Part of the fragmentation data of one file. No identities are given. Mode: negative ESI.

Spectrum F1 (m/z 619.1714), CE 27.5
  59.0138, 1.8
  96.9601, 100.0
  113.0244, 1.2

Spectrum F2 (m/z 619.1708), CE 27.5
  96.9600, 100.0

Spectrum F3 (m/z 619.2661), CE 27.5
  79.9573, 1.5
  96.9600, 100.0
  98.9559, 6.1
  559.2473, 1.2

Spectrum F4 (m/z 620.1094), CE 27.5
  52.9883, 1.0
  60.0708, 1.1
  63.9768, 1.3
  86.0738, 1.2
  99.9259, 2.4
  116.9285, 100.0
  117.0192, 1.8
  122.0754, 1.4
  133.0143, 6.7
  248.9641, 1.3
  284.1957, 1.4
  311.0092, 1.7
  410.3602, 1.6

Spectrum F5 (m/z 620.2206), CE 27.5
  99.0815, 27.6
  113.0244, 22.9
  145.0870, 100.0
  474.1264, 4.7

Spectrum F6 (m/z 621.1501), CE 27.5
  96.9601, 100.0
  98.9559, 14.3
  98.9643, 2.7
  111.0088, 1.6

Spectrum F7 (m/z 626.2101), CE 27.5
  59.0138, 5.9
  61.9883, 100.0

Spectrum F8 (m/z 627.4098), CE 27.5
  61.9883, 100.0
  439.4820, 1.0
  534.4548, 1.0
  567.4224, 3.5
  627.4094, 18.8

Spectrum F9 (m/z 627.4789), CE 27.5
  57.9757, 100.0
  213.9201, 3.4
  272.8147, 3.3
  355.3573, 3.3
  524.3948, 3.6

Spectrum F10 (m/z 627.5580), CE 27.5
  269.2488, 100.0

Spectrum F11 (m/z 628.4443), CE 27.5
  58.9388, 2.7
  61.9883, 100.0
  84.9625, 2.9
  585.6977, 4.0

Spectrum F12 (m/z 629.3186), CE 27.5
  71.0137, 1.0
  99.0815, 21.0
  145.0870, 100.0
  249.0771, 1.0
  629.3181, 3.0

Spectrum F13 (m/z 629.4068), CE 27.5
  262.2197, 0.6
  322.8212, 0.6
  390.7744, 0.6
  629.4068, 100.0

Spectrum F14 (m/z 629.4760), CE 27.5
  61.9883, 100.0
  102.8927, 3.1
  117.9518, 3.3
  527.5485, 3.3

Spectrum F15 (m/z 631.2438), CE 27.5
  99.9258, 3.2
  116.9285, 100.0
  117.0191, 3.9

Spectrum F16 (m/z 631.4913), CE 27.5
  61.9883, 100.0
  628.5580, 1.0

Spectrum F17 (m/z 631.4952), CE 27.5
  277.2175, 100.0

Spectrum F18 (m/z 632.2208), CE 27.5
  61.9883, 100.0

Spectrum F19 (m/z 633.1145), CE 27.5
  79.9574, 1.7
  96.9601, 100.0

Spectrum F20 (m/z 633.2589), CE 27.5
  99.9259, 2.6
  116.9285, 100.0

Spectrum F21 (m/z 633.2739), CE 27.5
  71.0142, 5.0
  116.9286, 41.3
  144.9919, 5.7
  255.2329, 20.9
  277.2155, 4.9
  499.2165, 7.4
  514.2395, 6.8
  515.2402, 8.2
  528.2177, 7.0
  542.2352, 37.7
  546.9345, 5.2
  557.2555, 100.0
  601.2482, 9.8
  633.2811, 9.0

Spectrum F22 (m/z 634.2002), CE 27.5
  61.9883, 100.0
  145.0297, 1.9
  409.1510, 2.3
  634.2038, 4.3

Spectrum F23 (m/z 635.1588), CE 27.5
  61.9883, 100.0
  113.0243, 7.5
  635.1598, 6.7

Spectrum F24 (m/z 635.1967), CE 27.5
  68.9957, 60.4
  112.9856, 100.0

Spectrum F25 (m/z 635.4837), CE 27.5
  57.9756, 100.0

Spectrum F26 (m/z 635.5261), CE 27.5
  279.2330, 100.0

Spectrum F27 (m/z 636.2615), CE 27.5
  99.9256, 3.1
  116.9285, 100.0
  152.9959, 2.8

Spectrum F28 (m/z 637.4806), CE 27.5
  61.9883, 100.0

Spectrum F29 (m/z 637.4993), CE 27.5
  57.9756, 100.0
  279.2343, 2.2

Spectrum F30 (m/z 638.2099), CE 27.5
  71.0138, 7.7
  72.9931, 1.0
  115.0036, 34.4
  133.0142, 100.0

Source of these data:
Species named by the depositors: Coptis chinensis
MS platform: Q Exactive
Data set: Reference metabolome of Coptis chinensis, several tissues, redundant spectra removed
